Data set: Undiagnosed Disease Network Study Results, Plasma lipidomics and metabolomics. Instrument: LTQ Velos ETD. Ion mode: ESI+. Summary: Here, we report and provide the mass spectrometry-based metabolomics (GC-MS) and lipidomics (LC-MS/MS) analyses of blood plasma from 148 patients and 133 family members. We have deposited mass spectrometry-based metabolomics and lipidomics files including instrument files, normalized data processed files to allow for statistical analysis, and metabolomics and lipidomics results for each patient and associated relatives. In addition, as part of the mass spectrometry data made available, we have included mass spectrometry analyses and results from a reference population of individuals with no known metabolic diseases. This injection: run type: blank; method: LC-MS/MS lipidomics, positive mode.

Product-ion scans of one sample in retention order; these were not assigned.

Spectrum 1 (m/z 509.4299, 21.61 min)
- 503.0531;1
- 492.3984;2
- 491.3804;5
- 479.4194;3
- 478.3749;34
- 476.4516;1
- 473.5111;2
- 450.8854;2
- 449.2961;4
- 424.9043;2
- 424.1156;1
- 422.4211;1
- 366.8121;1
- 357.3327;8
- 356.2766;100
- 227.1476;1
- 154.0963;34
- 123.1364;4

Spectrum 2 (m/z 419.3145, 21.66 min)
- 401.3141;1
- 293.1413;34
- 292.2275;2
- 275.0581;100
- 273.2661;2
- 166.9093;3
- 148.9388;47
- 127.0249;74
- 85.0427;25
- 71.1009;10

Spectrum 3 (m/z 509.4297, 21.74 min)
- 493.1076;1
- 492.3539;3
- 491.5164;6
- 479.4464;2
- 478.4129;24
- 473.3873;1
- 467.2851;1
- 451.5529;1
- 450.8118;2
- 449.1947;2
- 438.5349;2
- 424.8414;2
- 423.9887;3
- 357.2628;7
- 356.2306;100
- 155.0588;1
- 154.0718;31
- 123.1121;4

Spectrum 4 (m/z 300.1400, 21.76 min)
- 283.1968;100
- 282.0873;46
- 272.9768;4
- 272.1191;4
- 258.2279;37
- 244.0204;8
- 234.9609;14
- 212.0812;9
- 201.1906;9
- 199.1768;8
- 172.1459;8
- 170.1564;15
- 166.1341;6
- 149.9807;27
- 127.0856;8
- 107.9380;15
- 106.0959;11

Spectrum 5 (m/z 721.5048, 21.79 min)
- 704.8021;78
- 704.1711;26
- 703.4976;97
- 686.1808;30
- 685.5232;73
- 671.5842;24
- 663.2427;100
- 661.8314;52
- 636.3195;60
- 628.1041;29
- 623.1507;42
- 605.3612;42
- 585.3987;77
- 552.3325;33
- 527.6526;23
- 526.8788;24
- 443.2978;49
- 303.0916;33

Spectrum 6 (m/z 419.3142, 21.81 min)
- 401.1969;1
- 293.0556;36
- 275.0676;100
- 273.0015;1
- 166.9728;2
- 148.9137;45
- 126.9951;76
- 85.0416;27

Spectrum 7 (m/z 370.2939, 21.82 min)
- 353.2222;7
- 352.3044;3
- 339.2854;7
- 333.8300;2
- 328.2395;4
- 310.2422;2
- 282.1301;4
- 247.1752;2
- 217.0342;12
- 203.1487;2
- 199.0832;30
- 154.0659;43
- 149.1309;3
- 123.0110;100
- 98.0626;8
- 83.1087;2
- 81.0415;13
- 79.0665;3

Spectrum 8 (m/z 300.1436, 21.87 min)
- 283.1793;23
- 282.3309;100
- 272.1821;39
- 242.1605;24
- 241.2915;93
- 211.9893;10
- 181.2309;9
- 168.1488;10
- 152.1583;14
- 151.0730;13
- 143.9880;12
- 106.0531;10
- 97.0683;10
- 87.9868;11
- 66.9943;9

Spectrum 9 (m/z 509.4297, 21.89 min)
- 492.3134;1
- 491.4905;5
- 490.8002;2
- 479.5594;3
- 478.3593;29
- 473.3188;1
- 467.2416;1
- 465.5140;1
- 464.4001;2
- 455.1655;1
- 450.3209;1
- 449.4226;3
- 357.3342;6
- 356.2530;100
- 154.0823;30
- 123.0529;3

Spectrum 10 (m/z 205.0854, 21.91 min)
- 188.1328;2
- 187.0355;7
- 177.1464;6
- 163.9510;49
- 163.1507;7
- 159.0952;2
- 148.9540;100
- 145.0411;5
- 135.0403;8
- 104.0424;13

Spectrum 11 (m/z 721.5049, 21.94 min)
- 704.4627;25
- 703.6045;100
- 694.4427;28
- 687.0533;16
- 685.4373;60
- 683.8276;15
- 675.3813;43
- 663.5812;63
- 660.8672;31
- 636.3861;64
- 606.6633;18
- 601.3077;15
- 580.7298;82
- 579.9324;19
- 520.9468;21
- 443.3380;16
- 441.4810;19
- 379.2670;17

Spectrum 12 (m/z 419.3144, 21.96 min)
- 401.2898;1
- 361.2186;1
- 293.1949;30
- 275.0988;100
- 273.8847;9
- 167.1143;2
- 148.9861;49
- 127.0544;76
- 85.0858;26
- 71.0872;11

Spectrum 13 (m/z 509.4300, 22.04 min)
- 491.3360;9
- 479.1998;2
- 478.3513;29
- 468.0617;2
- 467.2899;1
- 451.2641;1
- 450.4381;2
- 449.2120;4
- 419.3740;1
- 393.8165;1
- 357.2198;5
- 356.1645;100
- 281.1652;1
- 154.9616;2
- 154.0538;32
- 123.0329;2

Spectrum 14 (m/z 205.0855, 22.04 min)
- 205.0858;100
- 170.8245;9
- 163.9682;22
- 153.1578;8
- 143.0052;9
- 126.0743;9
- 105.0742;11
- 104.0704;16
- 103.0874;8
- 103.0300;9
- 95.8965;8

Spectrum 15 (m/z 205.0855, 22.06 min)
- 186.8299;4
- 173.1688;2
- 163.8361;42
- 149.0135;100
- 146.8643;5
- 144.9712;13
- 144.0694;1
- 105.0286;6
- 104.0227;12

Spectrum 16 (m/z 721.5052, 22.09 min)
- 704.5833;39
- 703.6938;82
- 702.8346;100
- 687.8748;18
- 685.4385;59
- 675.4008;21
- 663.4464;34
- 661.5397;48
- 639.0532;34
- 637.0572;38
- 636.2489;74
- 591.1924;16
- 585.6338;18
- 580.5556;67
- 541.1786;18
- 537.4638;16
- 441.4802;17
- 169.0980;23

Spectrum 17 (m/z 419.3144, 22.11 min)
- 401.3351;2
- 293.1013;37
- 275.7149;3
- 275.0708;100
- 274.0002;6
- 272.8905;2
- 166.9113;3
- 148.9416;50
- 127.0050;74
- 85.0820;27
- 71.0881;13

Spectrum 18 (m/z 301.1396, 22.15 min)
- 285.1891;10
- 283.2472;57
- 271.2728;8
- 265.1742;8
- 255.2628;33
- 244.9425;8
- 241.0899;21
- 240.2329;100
- 216.9059;18
- 215.1279;32
- 184.1842;7
- 175.1024;45
- 171.1648;7
- 163.1987;6
- 161.0559;8
- 146.0879;7
- 110.9960;22
- 83.1084;18

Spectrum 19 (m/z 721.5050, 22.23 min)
- 705.3063;30
- 704.4548;69
- 703.5363;100
- 702.5102;21
- 691.3500;13
- 685.5301;59
- 663.8292;28
- 662.7947;18
- 661.4511;62
- 660.7232;18
- 636.3219;100
- 601.4612;19
- 492.1144;15
- 483.5740;12
- 467.4663;14
- 443.1141;11
- 397.3051;22
- 351.0994;11

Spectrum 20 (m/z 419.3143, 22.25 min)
- 401.2604;1
- 293.0700;33
- 275.0019;100
- 273.3192;2
- 166.9182;2
- 148.9042;39
- 127.0151;58
- 85.0514;22
- 71.0715;8

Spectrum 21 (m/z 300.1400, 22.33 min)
- 279.9913;12
- 272.1910;26
- 264.1570;17
- 259.1095;18
- 258.2733;40
- 254.1682;25
- 244.1375;20
- 243.0392;15
- 242.1882;100
- 240.0779;22
- 227.0760;31
- 212.1708;14
- 200.1848;21
- 196.1211;19
- 80.9302;14

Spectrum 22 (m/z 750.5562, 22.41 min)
- 733.5723;5
- 732.5880;12
- 715.4092;6
- 714.3106;4
- 706.9384;2
- 693.0712;3
- 692.4196;18
- 690.7524;8
- 665.3838;2
- 664.1158;2
- 663.4521;100
- 659.1659;2
- 633.9828;2
- 631.7557;2
- 607.4234;10
- 344.0345;3
- 341.8481;2
- 270.2914;2

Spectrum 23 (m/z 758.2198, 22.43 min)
- 475.0034;7
- 429.0885;19
- 415.0364;54
- 359.0282;36
- 355.0696;43
- 344.9760;11
- 341.0175;73
- 326.9655;12
- 299.0613;48
- 285.0094;8
- 281.0510;100
- 266.9987;7
- 239.0949;11
- 225.0428;20
- 221.0843;47
- 207.0322;13
- 149.0448;46
- 147.0656;24

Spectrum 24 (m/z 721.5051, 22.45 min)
- 703.7980;100
- 702.8425;25
- 685.3923;64
- 675.6240;11
- 674.5023;14
- 664.2312;9
- 663.4019;40
- 661.5573;20
- 636.3266;47
- 606.7119;17
- 591.3959;12
- 583.4770;8
- 557.4014;11
- 467.1841;11
- 465.1329;9
- 409.3760;8
- 301.1155;8
- 238.1119;11

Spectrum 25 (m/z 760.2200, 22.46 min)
- 417.0344;45
- 415.0364;31
- 361.0262;23
- 359.0283;28
- 357.0676;29
- 355.0696;30
- 343.0154;49
- 342.0181;30
- 341.0176;59
- 301.0588;24
- 299.0615;47
- 283.0483;47
- 282.0516;37
- 281.0511;100
- 225.0429;25
- 221.0843;57
- 149.0448;67
- 147.0656;35

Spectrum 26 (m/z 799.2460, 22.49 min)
- 787.7878;38
- 781.6482;51
- 780.6004;36
- 766.5689;35
- 765.5532;86
- 763.5176;20
- 757.5993;16
- 741.5278;100
- 740.6403;24
- 739.6020;19
- 714.5081;33
- 690.4277;22
- 685.4734;21
- 663.3815;27
- 563.3584;16
- 547.3557;61
- 434.3356;16
- 295.0993;24

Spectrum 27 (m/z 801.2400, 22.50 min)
- 786.6162;19
- 784.5079;35
- 783.5636;85
- 782.5206;25
- 774.5936;74
- 766.0674;44
- 765.3453;100
- 738.1783;24
- 715.9498;29
- 685.2031;19
- 669.0602;21
- 641.1650;20
- 639.4623;38
- 555.3611;23
- 548.3267;85
- 386.4352;18
- 295.1569;32
- 240.1512;19

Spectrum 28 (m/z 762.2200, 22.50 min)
- 419.0337;28
- 418.0345;30
- 417.0343;44
- 361.0261;42
- 357.0678;44
- 343.0154;80
- 342.0188;33
- 341.0175;34
- 301.0589;47
- 299.0613;42
- 283.0480;100
- 282.0515;45
- 281.0510;70
- 223.0803;39
- 221.0843;58
- 151.0415;31
- 149.0447;75
- 147.0654;40

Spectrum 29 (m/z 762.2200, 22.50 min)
- 744.8109;12
- 507.0516;94
- 506.0754;52
- 505.0648;68
- 504.0997;24
- 433.0906;40
- 432.0235;25
- 431.0569;61
- 430.0635;18
- 429.0504;15
- 357.0739;12
- 343.0170;22
- 301.0521;14
- 285.0138;20
- 284.0515;31
- 283.0381;100
- 282.0530;45
- 281.0724;64

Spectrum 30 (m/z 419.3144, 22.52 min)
- 401.3734;2
- 293.1863;34
- 275.0955;100
- 167.0225;2
- 148.9462;45
- 127.0329;72
- 85.0611;27
- 71.1008;8

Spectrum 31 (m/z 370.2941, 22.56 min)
- 353.2445;5
- 352.3123;3
- 339.2671;10
- 328.3158;3
- 310.1384;7
- 285.0906;3
- 283.2708;4
- 274.0788;5
- 257.2385;3
- 247.2166;6
- 217.2391;13
- 199.0256;27
- 154.0961;38
- 123.8336;3
- 123.0712;100
- 98.0845;10
- 81.0820;9
- 79.0925;3

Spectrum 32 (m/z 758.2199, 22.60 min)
- 475.0024;7
- 429.0883;18
- 415.0361;52
- 359.0282;34
- 355.0692;43
- 344.9755;8
- 341.0173;76
- 326.9653;12
- 299.0612;48
- 285.0096;8
- 281.0509;100
- 266.9986;8
- 239.0949;10
- 225.0426;20
- 221.0841;45
- 207.0323;12
- 149.0447;48
- 147.0655;24

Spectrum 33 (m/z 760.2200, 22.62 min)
- 417.0351;41
- 415.0353;30
- 361.0249;22
- 359.0284;28
- 357.0671;30
- 355.0692;31
- 343.0153;53
- 342.0172;33
- 341.0175;62
- 301.0584;27
- 299.0611;51
- 283.0475;49
- 282.0518;35
- 281.0508;100
- 225.0428;29
- 221.0840;54
- 149.0446;65
- 147.0654;38

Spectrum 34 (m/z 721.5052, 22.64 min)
- 704.4906;91
- 703.6539;68
- 702.8518;91
- 701.9493;20
- 685.6026;93
- 678.1260;21
- 664.1626;24
- 663.5558;53
- 662.6525;44
- 661.2392;48
- 637.0435;21
- 636.3869;100
- 606.4293;34
- 594.4631;29
- 593.5285;24
- 575.5731;19
- 551.6030;23
- 443.4987;38

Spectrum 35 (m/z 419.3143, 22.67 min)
- 401.3082;1
- 293.0742;29
- 274.9649;100
- 273.0025;2
- 166.9571;3
- 148.9303;39
- 126.9990;64
- 85.0976;23
- 71.0992;8

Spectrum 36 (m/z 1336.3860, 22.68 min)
- 1319.7556;86
- 1317.6753;25
- 1291.3560;40
- 1280.8691;51
- 1279.7836;30
- 1279.1156;23
- 1259.4684;24
- 1251.9950;100
- 1236.3467;32
- 1219.2771;24
- 1204.3917;35
- 1201.6984;42
- 1163.1045;42
- 1113.9485;23
- 1001.6818;36
- 991.4517;24
- 975.5319;33
- 393.2720;27

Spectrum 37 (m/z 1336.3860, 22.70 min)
- 1328.0687;74
- 1317.7561;60
- 1316.9659;30
- 1300.1049;45
- 1291.6581;62
- 1278.8555;99
- 1277.3065;63
- 1275.9662;50
- 1258.8015;50
- 1251.5356;90
- 1247.9358;34
- 1220.3456;85
- 1177.3947;100
- 1164.7190;42
- 1151.0837;36
- 819.3663;29
- 804.9492;28
- 736.4532;39

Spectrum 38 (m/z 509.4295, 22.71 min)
- 492.6604;2
- 491.4316;7
- 490.4231;1
- 479.3456;4
- 478.3697;38
- 473.3620;1
- 451.4598;1
- 450.7142;3
- 449.4626;3
- 448.7413;2
- 357.8887;1
- 357.2720;7
- 356.2900;100
- 354.3557;1
- 248.2073;2
- 155.1501;1
- 154.1354;31
- 123.0414;3

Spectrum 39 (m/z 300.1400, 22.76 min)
- 283.2884;100
- 282.2271;47
- 241.8985;6
- 240.9024;33
- 215.2224;6
- 197.1834;26
- 106.1273;20

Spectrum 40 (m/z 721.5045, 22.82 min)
- 704.3527;24
- 703.4059;100
- 691.4024;13
- 685.4674;71
- 663.5352;28
- 661.3087;60
- 636.4816;48
- 630.7096;23
- 623.5276;15
- 605.7375;13
- 594.4550;11
- 585.3674;13
- 579.4155;12
- 507.2028;11
- 443.4003;14
- 442.4683;15
- 436.8621;10
- 228.1537;13

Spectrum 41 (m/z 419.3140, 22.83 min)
- 401.2133;1
- 293.0912;35
- 274.9909;100
- 272.9001;2
- 166.9291;2
- 148.9418;46
- 127.0022;67
- 85.0523;24

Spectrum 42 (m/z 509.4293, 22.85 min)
- 492.3787;2
- 491.5011;7
- 490.8648;2
- 479.4125;3
- 478.3567;38
- 449.3536;7
- 437.5330;1
- 432.7120;2
- 424.9474;2
- 423.9280;1
- 422.3168;1
- 419.3546;1
- 357.1691;3
- 356.2673;100
- 338.3525;1
- 255.1644;1
- 248.0709;5
- 154.1603;28

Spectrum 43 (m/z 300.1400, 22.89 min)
- 300.1415;100
- 283.2269;70
- 282.1995;8
- 281.1393;11
- 272.1225;8
- 268.2099;11
- 258.8831;51
- 253.1285;27
- 242.1982;21
- 241.0406;18
- 213.8087;16
- 199.9427;7
- 199.1732;7
- 139.1064;6
- 124.1680;6
- 98.9189;16
- 80.9900;4

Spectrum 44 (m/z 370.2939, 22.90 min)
- 355.2366;4
- 339.3482;5
- 314.3112;4
- 312.1118;4
- 311.1395;5
- 310.2967;8
- 282.0670;4
- 243.1083;4
- 216.1215;3
- 199.0906;26
- 154.0822;38
- 149.1662;3
- 147.1129;3
- 124.0571;3
- 123.1317;100
- 98.1141;15
- 81.0541;11
- 72.0463;6

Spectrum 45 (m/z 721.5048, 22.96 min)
- 704.4455;20
- 703.4974;37
- 702.4796;21
- 685.4805;100
- 663.3503;65
- 662.4788;17
- 661.3736;50
- 659.5623;19
- 636.3495;62
- 633.5492;13
- 608.3503;16
- 606.1897;22
- 603.3689;16
- 595.2178;21
- 594.4246;35
- 585.3080;15
- 579.3492;21
- 442.3481;14

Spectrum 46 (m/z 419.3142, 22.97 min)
- 419.3185;2
- 401.2203;2
- 293.0807;32
- 275.0250;100
- 273.7686;1
- 272.9333;1
- 167.0557;1
- 148.9090;47
- 127.0195;68
- 85.0509;25
- 71.0637;9

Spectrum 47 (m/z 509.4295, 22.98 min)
- 492.2067;1
- 491.2925;11
- 479.3654;4
- 478.3347;26
- 472.7895;2
- 451.2402;2
- 450.2890;3
- 449.2862;7
- 424.6972;2
- 419.3487;1
- 357.2815;4
- 356.2007;100
- 327.1957;1
- 273.1288;1
- 248.1624;2
- 155.1244;1
- 154.0793;26
- 123.0310;4

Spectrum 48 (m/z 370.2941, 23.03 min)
- 353.2213;7
- 352.2814;6
- 339.2481;6
- 328.2289;3
- 312.9747;2
- 310.9840;3
- 310.1895;10
- 286.0473;2
- 259.1988;3
- 254.7737;2
- 217.0693;12
- 208.0564;2
- 203.1867;2
- 199.0724;24
- 154.0326;34
- 123.0233;100
- 98.1013;7
- 95.0566;3

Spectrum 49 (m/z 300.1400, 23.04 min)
- 283.2410;86
- 282.3158;100
- 258.1600;19
- 257.0452;12
- 256.1047;21
- 241.2107;62
- 240.0494;17
- 222.0322;14
- 215.0193;8
- 205.2060;41
- 199.1974;8
- 126.9906;13
- 113.0452;13
- 106.1015;9
- 84.9256;7
- 83.0180;20

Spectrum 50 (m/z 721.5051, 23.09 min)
- 713.3396;16
- 712.2014;26
- 704.4368;30
- 703.5781;100
- 702.6171;41
- 691.6758;14
- 685.5840;97
- 679.3481;16
- 663.5568;59
- 662.7103;22
- 661.2913;42
- 637.0081;17
- 636.3792;74
- 604.5497;33
- 595.3972;16
- 551.4182;17
- 497.2985;15
- 359.3081;13

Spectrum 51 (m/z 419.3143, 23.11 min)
- 401.2758;2
- 293.1789;35
- 275.1347;100
- 273.0078;2
- 167.1137;3
- 148.9680;59
- 127.0199;82

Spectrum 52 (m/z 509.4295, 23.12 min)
- 492.3929;2
- 491.4579;5
- 490.4909;3
- 479.3854;5
- 478.3505;23
- 467.7988;1
- 451.4298;2
- 450.8136;2
- 449.5085;6
- 438.4015;2
- 424.4595;2
- 373.1753;1
- 357.3942;5
- 356.2947;100
- 248.2396;1
- 154.0555;23
- 132.0375;2
- 123.1065;3

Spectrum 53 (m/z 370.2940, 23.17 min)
- 353.1631;6
- 352.1540;7
- 339.2200;12
- 328.0426;4
- 314.0435;4
- 288.2903;3
- 286.9211;3
- 230.0193;5
- 217.1870;14
- 199.1373;17
- 189.0525;6
- 171.1584;4
- 154.1360;45
- 149.1595;5
- 123.9620;3
- 122.9887;100
- 98.0879;10
- 95.0726;7

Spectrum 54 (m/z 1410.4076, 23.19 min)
- 1402.2480;24
- 1394.1172;29
- 1393.2188;66
- 1375.2731;35
- 1366.9667;18
- 1353.3899;9
- 1352.5631;100
- 1348.6128;30
- 1330.2825;17
- 1326.2904;28
- 1295.5669;16
- 1275.7529;16
- 1216.9561;10
- 1125.6542;17
- 1038.4672;29
- 931.2788;21
- 911.6035;12
- 361.3409;16

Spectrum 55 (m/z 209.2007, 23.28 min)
- 192.1174;2
- 191.0265;80
- 182.2138;35
- 167.9247;8
- 167.0668;42
- 163.1656;2
- 153.0957;4
- 152.1502;4
- 148.9131;100
- 140.1523;2
- 139.0823;32
- 138.1234;2
- 134.8513;1
- 125.9693;1
- 122.9449;1
- 84.9416;1

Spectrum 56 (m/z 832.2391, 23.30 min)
- 429.0887;7
- 415.0365;26
- 400.9843;13
- 359.0283;14
- 355.0696;100
- 344.9762;5
- 341.0176;28
- 326.9656;6
- 299.0615;24
- 285.0097;14
- 281.0511;50
- 266.9990;13
- 239.0950;11
- 225.0428;14
- 221.0843;48
- 207.0322;7
- 149.0448;26
- 147.0656;13

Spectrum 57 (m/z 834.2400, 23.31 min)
- 417.0340;21
- 415.0363;21
- 359.0280;16
- 357.0672;62
- 356.0701;45
- 355.0692;100
- 343.0150;16
- 341.0172;30
- 299.0610;27
- 285.0092;17
- 283.0484;25
- 282.0514;22
- 281.0508;61
- 225.0424;22
- 223.0802;17
- 221.0841;69
- 149.0448;39
- 147.0655;27

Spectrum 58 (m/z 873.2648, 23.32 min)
- 857.8023;41
- 856.5155;91
- 855.4459;43
- 854.5921;53
- 845.5723;41
- 838.5228;66
- 837.4493;72
- 827.5509;100
- 826.6697;45
- 813.1867;32
- 774.7194;49
- 731.8674;58
- 730.2001;34
- 670.4474;45
- 603.7442;40
- 578.5385;36
- 449.3093;38
- 443.7834;38

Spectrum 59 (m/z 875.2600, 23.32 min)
- 858.5908;34
- 857.8643;21
- 856.6858;100
- 840.5668;39
- 839.5286;21
- 837.2740;60
- 831.1140;22
- 824.4539;16
- 817.8569;39
- 814.6320;26
- 763.3729;27
- 750.6481;8
- 737.8375;14
- 719.6960;18
- 602.8467;16
- 585.8972;11
- 338.9808;32

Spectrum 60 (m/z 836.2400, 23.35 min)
- 417.0347;31
- 359.0633;30
- 358.0677;38
- 357.0672;100
- 356.0700;52
- 355.0695;58
- 343.0147;32
- 301.0592;23
- 299.0609;23
- 283.0486;42
- 282.0522;30
- 281.0514;48
- 225.0431;17
- 223.0803;31
- 222.0845;23
- 221.0841;60
- 149.0446;49
- 147.0656;23
